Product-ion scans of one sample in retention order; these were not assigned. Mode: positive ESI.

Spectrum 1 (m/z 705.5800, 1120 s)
masses = { 184.0374, 185.0431, 687.6516, 186.0363, 686.6716 };
heights = { 999, 246, 149, 98, 36 };

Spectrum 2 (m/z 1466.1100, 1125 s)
masses = { 733.6361, 732.6487, 734.6058, 747.6292, 746.6439, 748.6494, 916.7372, 1407.1090, 917.6952, 915.7155 };
heights = { 999, 613, 494, 144, 90, 74, 57, 47, 38, 33 };

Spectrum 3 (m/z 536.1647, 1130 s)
masses = { 281.0516, 299.0623, 415.0376, 149.0452, 344.9773, 341.0186, 221.0849, 359.0293, 223.0641, 326.9666, 147.0661, 167.0558, 282.0519, 416.0383 };
heights = { 999, 828, 547, 547, 209, 155, 147, 141, 120, 113, 98, 90, 60, 53 };

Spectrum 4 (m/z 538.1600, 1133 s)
masses = { 521.1464, 505.1541, 283.0818, 520.3298, 281.0983, 282.0554, 504.2262, 301.0528, 521.7750, 299.1089 };
heights = { 999, 408, 100, 99, 86, 45, 40, 32, 24, 23 };

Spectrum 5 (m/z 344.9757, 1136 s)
masses = { 327.2755, 285.1618, 283.2682, 219.2576, 281.2589, 313.1268, 155.1029, 328.2784, 203.2252, 299.1231 };
heights = { 999, 428, 210, 180, 129, 100, 65, 57, 55, 53 };

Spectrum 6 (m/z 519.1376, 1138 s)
masses = { 281.0514, 299.0621, 149.0450, 344.9765, 326.9660, 415.0380, 221.0850, 341.0170, 359.0285, 147.0660, 167.0559, 223.0633, 157.9764, 288.0150 };
heights = { 999, 895, 790, 380, 167, 138, 133, 131, 126, 110, 102, 52, 46, 43 };

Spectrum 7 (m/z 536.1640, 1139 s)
masses = { 281.0513, 299.0620, 149.0450, 415.0370, 344.9769, 341.0181, 221.0845, 359.0291, 326.9659, 223.0638, 147.0657, 167.0555, 239.0952, 225.0434 };
heights = { 999, 850, 575, 559, 207, 152, 131, 128, 113, 113, 100, 91, 50, 41 };

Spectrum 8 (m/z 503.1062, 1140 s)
masses = { 149.0450, 281.0514, 299.0620, 415.0372, 344.9769, 221.0845, 326.9662, 341.0179, 147.0658, 359.0287, 167.0556, 239.0950, 225.0434 };
heights = { 999, 791, 668, 464, 393, 233, 224, 197, 188, 169, 151, 84, 22 };

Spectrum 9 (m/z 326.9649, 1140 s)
masses = { 309.2191, 308.1895, 253.2234, 267.1563, 217.2600, 251.0886, 281.1815, 239.2116, 249.1421, 123.1420, 177.0771, 265.1750, 133.0421, 181.1788 };
heights = { 999, 459, 359, 298, 262, 251, 238, 221, 221, 216, 207, 189, 189, 187 };

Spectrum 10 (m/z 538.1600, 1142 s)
masses = { 283.0482, 417.0349, 301.0591, 149.0448, 281.0513, 299.0619, 282.0517, 300.0622, 346.9742, 151.0415, 343.0154, 147.0657, 221.0843, 361.0258 };
heights = { 999, 938, 913, 877, 806, 769, 387, 336, 306, 258, 219, 185, 162, 160 };

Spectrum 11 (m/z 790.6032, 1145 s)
masses = { 649.6257, 732.6669, 605.6420 };
heights = { 999, 224, 210 };

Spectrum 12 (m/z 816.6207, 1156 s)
masses = { 631.6534, 758.6935, 675.5656, 630.6929, 629.6591, 773.0459, 757.7839, 798.7315, 799.7452, 756.8094, 504.4045, 476.4089, 632.4532, 773.7036 };
heights = { 999, 501, 338, 180, 92, 52, 47, 42, 41, 33, 27, 26, 24, 24 };

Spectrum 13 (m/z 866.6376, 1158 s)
masses = { 598.4890, 146.9819, 722.4834, 781.5548, 576.5030, 597.4882, 418.2924, 249.8049, 178.0402, 324.7111, 460.6816, 443.4885, 297.3068, 359.4124 };
heights = { 999, 589, 563, 281, 197, 110, 52, 46, 46, 44, 44, 44, 43, 42 };

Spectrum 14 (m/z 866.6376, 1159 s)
masses = { 781.6686, 808.6382, 681.6808, 806.7314, 779.6028, 848.7940, 778.3560, 780.6423, 807.6038, 837.1431, 725.5998, 831.4276 };
heights = { 999, 257, 226, 80, 55, 48, 34, 31, 28, 23, 23, 21 };

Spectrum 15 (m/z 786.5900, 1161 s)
masses = { 184.0211, 185.0172, 186.0206, 726.5333 };
heights = { 999, 177, 29, 22 };

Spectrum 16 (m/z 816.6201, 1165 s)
masses = { 631.5924, 675.5534, 758.6661, 629.5812, 630.5480, 799.5687, 798.5964, 756.5519, 184.0663, 757.4911, 772.9051 };
heights = { 999, 820, 124, 88, 87, 50, 30, 30, 30, 28, 23 };

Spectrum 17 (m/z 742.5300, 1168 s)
masses = { 601.5605, 600.7750, 683.4698, 599.5956, 559.5731, 602.1628 };
heights = { 999, 277, 238, 98, 31, 23 };

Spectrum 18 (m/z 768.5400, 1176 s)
masses = { 585.4849, 146.9817, 709.4784, 563.5041, 627.5258, 768.5508, 184.0732, 340.2922, 339.2885, 341.2953, 626.5274, 185.0778, 669.5632, 109.1015 };
heights = { 999, 751, 485, 396, 368, 283, 246, 84, 75, 59, 51, 33, 30, 23 };

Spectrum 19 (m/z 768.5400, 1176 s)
masses = { 627.5957, 626.6765, 709.6005, 625.7176, 585.6099 };
heights = { 999, 349, 214, 95, 47 };

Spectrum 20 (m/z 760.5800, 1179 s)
masses = { 184.0679, 185.0638, 186.0515, 636.6067, 635.5689 };
heights = { 999, 232, 55, 53, 28 };

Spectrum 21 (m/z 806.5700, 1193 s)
masses = { 623.5020, 146.9820, 747.4940, 601.5198, 806.5674, 624.5045, 748.4995, 602.5234, 491.2542, 184.0737 };
heights = { 999, 485, 428, 256, 199, 163, 76, 42, 35, 29 };

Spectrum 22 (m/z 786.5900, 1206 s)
masses = { 184.0379, 185.0391, 726.5203, 727.5170, 186.0987 };
heights = { 999, 175, 39, 29, 29 };

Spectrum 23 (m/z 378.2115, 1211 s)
masses = { 360.2887, 361.2670, 318.2046, 248.2524, 157.1628, 369.7192, 97.1012, 141.1739, 343.2453, 142.1739, 171.2119, 139.0485, 332.3606, 109.0954 };
heights = { 999, 787, 469, 442, 418, 341, 337, 326, 266, 258, 222, 199, 184, 174 };

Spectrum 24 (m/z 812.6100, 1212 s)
masses = { 184.0703, 185.0310, 752.5455, 186.0707 };
heights = { 999, 160, 28, 23 };

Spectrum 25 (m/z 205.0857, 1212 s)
masses = { 149.0544, 163.1983, 187.2127, 164.0891, 177.1832, 135.0871, 161.1517, 95.0184, 175.9808, 144.0218, 111.0099 };
heights = { 999, 232, 211, 155, 135, 103, 51, 38, 29, 24, 22 };

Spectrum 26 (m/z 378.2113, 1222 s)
masses = { 360.2222, 361.2456, 248.1734, 113.0809, 101.0487, 97.0711, 157.0753, 123.0902, 115.1271, 343.3032, 141.1821, 318.3042, 142.1352, 231.1609 };
heights = { 999, 883, 618, 517, 448, 361, 352, 334, 326, 309, 213, 191, 156, 154 };

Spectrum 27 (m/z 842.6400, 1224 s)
masses = { 657.5803, 757.5576, 698.4814, 528.3456, 146.9818, 574.4913, 478.3298, 341.3045, 552.5096, 783.5484, 442.3649, 734.5274, 659.5394, 95.0854 };
heights = { 999, 304, 247, 171, 147, 139, 114, 70, 62, 44, 42, 41, 41, 38 };

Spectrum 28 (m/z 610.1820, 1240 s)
masses = { 355.0701, 221.0844, 285.0097, 281.0512, 149.0449, 299.0619, 400.9847, 239.0951, 415.0369, 266.9990, 418.9951, 344.9767, 147.0656, 167.0554 };
heights = { 999, 304, 236, 173, 151, 151, 145, 111, 102, 81, 54, 40, 26, 26 };

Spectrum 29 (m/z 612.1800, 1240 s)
masses = { 357.0678, 355.0704, 356.0708, 221.0845, 285.0099, 149.0450, 287.0070, 281.0515, 402.9830, 286.0101, 299.0620, 239.0951, 223.0809, 222.0852 };
heights = { 999, 719, 541, 501, 448, 368, 288, 239, 235, 224, 221, 193, 172, 170 };

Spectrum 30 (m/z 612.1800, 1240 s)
masses = { 357.0992, 355.1746, 356.1436, 579.1861, 221.0944, 373.1411, 281.1085, 595.1976, 372.1359, 578.0891, 283.1030, 371.0868, 282.1038, 222.1134 };
heights = { 999, 896, 793, 90, 59, 59, 56, 48, 47, 40, 40, 37, 33, 31 };

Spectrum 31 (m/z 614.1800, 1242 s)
masses = { 357.0677, 359.0659, 358.0679, 356.0704, 287.0069, 355.0704, 223.0806, 221.0845, 149.0448, 283.0483, 301.0592, 285.0096, 404.9800, 402.9816 };
heights = { 999, 536, 514, 327, 260, 230, 227, 217, 195, 179, 159, 129, 115, 110 };

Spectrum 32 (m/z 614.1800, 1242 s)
masses = { 357.1017, 359.0714, 358.0887, 356.1840, 355.1051, 581.2496, 597.1901, 283.0693, 373.1819, 223.0766, 374.1368, 375.1879, 596.3588, 222.0885 };
heights = { 999, 606, 539, 300, 202, 95, 58, 56, 53, 41, 39, 31, 29, 26 };

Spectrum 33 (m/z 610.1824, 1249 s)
masses = { 355.0702, 221.0844, 285.0097, 281.0513, 299.0619, 149.0449, 400.9846, 239.0952, 415.0368, 266.9990, 418.9950, 344.9771, 147.0656, 167.0554 };
heights = { 999, 301, 239, 182, 160, 153, 146, 117, 101, 81, 55, 35, 30, 23 };

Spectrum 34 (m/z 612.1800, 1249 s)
masses = { 357.0674, 355.0700, 356.0703, 221.0845, 149.0449, 285.0094, 287.0065, 402.9818, 281.0507, 417.0343, 223.0809, 299.0624, 239.0948, 286.0095 };
heights = { 999, 662, 379, 331, 224, 210, 194, 171, 154, 126, 125, 125, 114, 105 };

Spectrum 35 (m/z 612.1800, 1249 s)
masses = { 357.0832, 355.0866, 356.1016, 579.1902, 373.0981, 595.0551, 283.0693, 281.0492, 221.0883, 371.0797, 282.0096 };
heights = { 999, 600, 395, 95, 59, 48, 47, 39, 32, 24, 21 };

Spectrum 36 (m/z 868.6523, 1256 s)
masses = { 810.6764, 808.6203, 504.4332, 683.6974, 783.6714, 809.5462, 586.4377, 526.3946, 850.8325, 770.5432, 851.7346, 685.5786, 818.8920, 833.7009 };
heights = { 999, 411, 274, 233, 171, 62, 58, 36, 31, 30, 27, 25, 24, 23 };

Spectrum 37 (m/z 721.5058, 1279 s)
masses = { 580.7251, 703.5930, 661.6451, 283.2991, 579.8393, 589.6710, 619.4930, 184.1193, 663.5652, 249.1655, 685.4428, 358.1603, 548.3265, 704.8128 };
heights = { 999, 998, 578, 506, 448, 418, 409, 401, 388, 324, 317, 301, 291, 277 };

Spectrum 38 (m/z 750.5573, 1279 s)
masses = { 184.0579, 625.6273, 626.6179, 651.6398, 663.4967, 185.0512, 652.6615, 732.6732, 364.3525, 387.4171, 186.0938, 649.6158, 706.7153, 650.6097 };
heights = { 999, 821, 571, 508, 336, 204, 162, 75, 68, 61, 59, 43, 38, 37 };

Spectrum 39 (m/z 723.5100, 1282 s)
masses = { 664.5414, 663.5911, 705.6707, 625.6300, 599.6298, 706.6552, 593.3280, 635.2753, 598.6268, 704.7916, 309.3643, 679.5395, 335.3093, 535.5184 };
heights = { 999, 908, 497, 432, 398, 346, 179, 159, 130, 117, 81, 75, 67, 65 };

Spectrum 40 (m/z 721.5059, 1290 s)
masses = { 184.0760, 661.5064, 591.4222, 703.7426, 464.4494, 580.6887, 663.4923, 533.4830, 185.1627, 283.2925, 493.3654, 704.6165, 255.2816, 479.3333 };
heights = { 999, 560, 466, 465, 412, 360, 347, 281, 276, 266, 251, 239, 217, 206 };

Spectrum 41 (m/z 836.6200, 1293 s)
masses = { 184.0569, 776.6113, 777.5759, 652.5953, 651.5786, 653.6791, 775.5844, 524.4404 };
heights = { 999, 339, 189, 49, 33, 28, 24, 21 };

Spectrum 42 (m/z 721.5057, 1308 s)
masses = { 184.0401, 703.5686, 661.5473, 591.1987, 185.1220, 663.6558, 647.4434, 702.8576, 580.6110, 575.5073, 574.7229, 533.3813, 704.4921, 465.4474 };
heights = { 999, 274, 272, 198, 134, 131, 102, 90, 83, 73, 70, 57, 55, 52 };

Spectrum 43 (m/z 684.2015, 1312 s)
masses = { 341.0187, 359.0293, 355.0712, 221.0851, 149.0453, 225.0436, 429.0897, 285.0104, 281.0519, 342.0190, 400.9858, 239.0957, 360.0295, 299.0626 };
heights = { 999, 905, 627, 527, 409, 376, 303, 264, 206, 200, 180, 179, 176, 167 };

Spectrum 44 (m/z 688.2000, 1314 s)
masses = { 343.0159, 361.0263, 357.0678, 149.0449, 221.0841, 344.0161, 342.0182, 362.0269, 360.0286, 363.0242, 225.0435, 359.0344, 358.0687, 223.0805 };
heights = { 999, 987, 645, 477, 471, 463, 458, 452, 412, 389, 378, 365, 365, 363 };

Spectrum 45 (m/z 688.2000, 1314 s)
masses = { 431.1342, 433.1115, 432.1142, 430.1159, 357.1158, 429.0859, 359.1292, 343.0739, 358.0740, 356.1033, 345.0362, 344.0291, 355.0916, 342.0558 };
heights = { 999, 918, 577, 273, 234, 159, 112, 108, 85, 74, 61, 60, 52, 45 };

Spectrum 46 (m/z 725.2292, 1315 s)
masses = { 681.4763, 707.5743, 682.6062, 626.6160, 706.6768, 665.4427, 595.3818, 666.6287, 627.5736, 708.6027, 311.2715, 601.5555, 537.4354, 651.3054 };
heights = { 999, 640, 390, 341, 289, 275, 245, 217, 182, 155, 130, 128, 121, 109 };

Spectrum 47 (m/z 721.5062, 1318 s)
masses = { 184.0735, 506.3575, 185.0763, 283.2639, 464.3091, 663.4750, 373.2246, 232.9167, 692.8580, 443.7868, 400.8305, 444.3507, 326.9565, 229.9427 };
heights = { 999, 115, 103, 84, 78, 73, 71, 70, 67, 64, 64, 64, 62, 61 };

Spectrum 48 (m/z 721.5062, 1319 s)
masses = { 661.4791, 663.4797, 703.6470, 591.3334, 184.1327, 580.5531, 575.5703, 704.5812, 506.4805, 677.3099, 621.2049, 477.2711, 574.5939, 465.2914 };
heights = { 999, 969, 922, 762, 740, 449, 399, 372, 362, 278, 247, 244, 222, 220 };

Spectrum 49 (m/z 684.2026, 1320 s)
masses = { 341.0179, 359.0287, 355.0703, 221.0845, 149.0449, 225.0431, 429.0889, 285.0099, 281.0515, 400.9849, 239.0952, 299.0621, 266.9990, 223.0638 };
heights = { 999, 996, 658, 480, 390, 349, 302, 265, 191, 179, 170, 166, 92, 81 };

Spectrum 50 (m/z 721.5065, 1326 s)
masses = { 703.5898, 661.6030, 591.4736, 580.7061, 663.4327, 704.6447, 465.4385, 184.0961, 633.4538, 479.3545, 702.6954, 575.5027, 493.3622, 647.4868 };
heights = { 999, 865, 524, 388, 343, 335, 275, 248, 236, 231, 217, 194, 184, 171 };

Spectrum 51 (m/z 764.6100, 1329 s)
masses = { 184.0418, 184.9993, 186.0197 };
heights = { 999, 189, 38 };

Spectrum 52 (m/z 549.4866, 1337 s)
masses = { 549.4935, 237.2126, 239.1901, 313.2596, 265.2414, 219.2101, 135.0711, 211.1786, 123.0789, 137.0980, 293.2113, 149.1235, 121.0803, 285.1670 };
heights = { 999, 231, 153, 122, 87, 65, 53, 49, 45, 39, 33, 29, 29, 26 };

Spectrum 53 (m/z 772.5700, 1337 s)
masses = { 631.5577, 184.0733, 342.3080, 341.3042, 343.3109, 630.5516, 95.0856, 629.5414, 205.1932, 487.2094, 109.1003, 121.9224, 463.3762, 631.2134 };
heights = { 999, 620, 498, 354, 273, 134, 94, 79, 76, 71, 66, 63, 61, 55 };

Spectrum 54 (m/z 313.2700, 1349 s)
masses = { 257.2677, 239.2862, 95.1133, 109.0964, 83.0999, 123.1009, 81.1155, 97.1220, 137.1257, 295.1409, 125.1203, 71.0523, 151.0992, 69.0451 };
heights = { 999, 779, 378, 311, 275, 270, 261, 184, 181, 177, 120, 98, 89, 55 };

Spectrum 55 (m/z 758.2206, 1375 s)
masses = { 281.0514, 299.0620, 149.0450, 341.0180, 359.0288, 415.0371, 221.0846, 355.0705, 225.0433, 344.9769, 429.0892, 239.0951, 285.0099, 147.0658 };
heights = { 999, 923, 699, 688, 685, 661, 519, 500, 329, 203, 183, 182, 154, 120 };

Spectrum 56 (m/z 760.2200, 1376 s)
masses = { 149.0449, 281.0511, 299.0619, 221.0845, 341.0173, 417.0356, 359.0289, 184.0734, 225.0432, 283.0486, 301.0592, 343.0153, 361.0257, 282.0513 };
heights = { 999, 971, 791, 593, 568, 541, 505, 485, 462, 426, 412, 405, 376, 372 };

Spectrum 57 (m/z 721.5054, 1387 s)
masses = { 703.5203, 661.5164, 591.3140, 658.5651, 685.2667, 663.4953, 702.7131, 704.5449, 479.2694, 633.5283, 465.3907, 483.2171, 493.4009, 647.5447 };
heights = { 999, 717, 492, 379, 219, 216, 214, 182, 173, 167, 162, 161, 159, 157 };

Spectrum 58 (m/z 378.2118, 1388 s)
masses = { 360.2738, 361.2086, 99.0940, 97.0916, 248.1715, 115.1383, 123.0950, 318.0479, 157.1954, 343.2435, 125.1356, 342.2452, 334.2693, 315.3014 };
heights = { 999, 403, 290, 280, 268, 261, 246, 218, 193, 143, 135, 116, 105, 97 };

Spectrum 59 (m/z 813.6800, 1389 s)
masses = { 184.0413, 795.8109, 753.7640, 796.7138, 628.6208, 794.9958 };
heights = { 999, 170, 38, 36, 36, 21 };

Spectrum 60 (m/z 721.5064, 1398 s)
masses = { 184.0734, 465.2572, 195.1004, 123.0416, 426.3210, 295.1939, 345.2107, 552.5096, 197.0767, 109.1004, 480.8838, 673.2943, 464.3069, 181.0840 };
heights = { 999, 320, 317, 308, 268, 243, 240, 239, 230, 228, 204, 201, 199, 196 };

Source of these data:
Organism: Homo sapiens
MS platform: LTQ Orbitrap Velos
This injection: treatment: mock infection (no virus); time: 0 h; extract: chloroform/methanol lipid phase (MPLEx); material: hepatocarcinoma cell line cells; method: lipidomics LC-MS/MS positive mode, LTQ Orbitrap Velos
Data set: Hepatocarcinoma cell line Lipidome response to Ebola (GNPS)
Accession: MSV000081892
